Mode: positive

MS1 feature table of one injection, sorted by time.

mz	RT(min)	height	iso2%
532.493	17.54	2.2e1	-
612.527	17.54	2.2e1	-
503.431	17.54	1.8e1	-
527.424	17.54	1.5e1	-
591.409	17.54	1.0e1	-
577.544	17.55	5.1e1	-
551.530	17.55	3.9e1	-
584.606	17.55	2.3e1	-
543.457	17.55	2.3e1	-
425.363	17.55	1.9e1	-
680.666	17.55	5.1e1	-
611.650	17.55	2.9e1	-
743.656	17.55	2.6e1	-
102.091	17.55	2.5e1	-
505.445	17.55	2.0e1	-
593.582	17.56	4.8e1	-
581.586	17.56	4.6e1	-
102.129	17.56	3.8e1	-
571.489	17.56	2.8e1	-
542.463	17.56	2.0e1	-
528.429	17.56	2.0e1	-
124.090	17.56	1.4e1	-
602.553	17.57	5.1e1	-
357.267	17.57	4.4e1	-
413.272	17.57	3.0e1	-
250.184	17.57	1.1e1	-
537.510	17.58	3.8e1	-
526.530	17.58	3.8e1	-
657.594	17.58	3.6e1	-
585.514	17.58	3.6e1	-
100.114	17.58	2.8e1	-
217.109	17.58	2.6e1	-
480.451	17.58	1.7e1	-
507.474	17.58	1.6e1	-
136.024	17.58	1.2e1	-
401.287	17.59	5.1e1	-
751.530	17.59	4.9e1	-
698.644	17.59	3.5e1	-
371.276	17.59	2.4e1	-
339.353	17.59	1.9e1	-
341.266	17.59	1.3e1	-
197.978	17.59	1.0e1	-
601.541	17.60	4.1e1	-
710.654	17.60	3.9e1	-
443.336	17.60	3.5e1	-
764.537	17.60	3.3e1	-
719.556	17.60	2.2e1	-
584.498	17.60	2.0e1	-
713.665	17.60	1.6e1	-
702.678	17.61	4.9e1	-
642.592	17.61	4.3e1	-
430.915	17.61	4.2e1	-
641.567	17.61	4.1e1	-
730.680	17.61	3.8e1	-
313.238	17.61	3.7e1	-
557.479	17.61	2.4e1	-
415.311	17.61	2.2e1	-
569.463	17.61	2.1e1	-
484.478	17.61	1.7e1	-
469.923	17.62	2.6e1	-
629.566	17.63	5.1e1	-
265.970	17.63	4.6e1	-
628.577	17.63	4.4e1	-
535.496	17.63	3.6e1	-
362.930	17.63	2.7e1	-
569.595	17.63	2.7e1	-
273.172	17.63	2.3e1	-
506.465	17.63	2.1e1	-
752.520	17.63	1.5e1	-
690.679	17.64	5.1e1	-
158.967	17.64	4.8e1	-
548.517	17.64	4.6e1	-
553.554	17.64	4.4e1	-
145.985	17.64	2.6e1	-
708.517	17.64	2.4e1	-
568.577	17.65	5.2e1	-
637.632	17.65	4.7e1	-
537.506	17.65	3.5e1	-
655.600	17.65	3.2e1	-
611.520	17.65	2.9e1	-
557.469	17.65	2.7e1	-
532.483	17.65	2.5e1	-
489.348	17.65	1.8e1	-
644.599	17.66	5.1e1	-
643.592	17.66	5.0e1	-
560.520	17.66	5.0e1	-
730.709	17.66	2.6e1	-
493.438	17.66	1.6e1	-
761.591	17.66	1.3e1	-
135.006	17.66	1.0e1	-
577.547	17.66	4.8e1	-
574.532	17.66	4.6e1	-
688.663	17.66	4.4e1	-
522.501	17.66	3.8e1	-
526.534	17.66	3.3e1	-
570.588	17.66	2.9e1	-
519.459	17.66	2.7e1	-
366.324	17.66	2.1e1	-
525.515	17.66	2.1e1	-
498.405	17.66	1.6e1	-
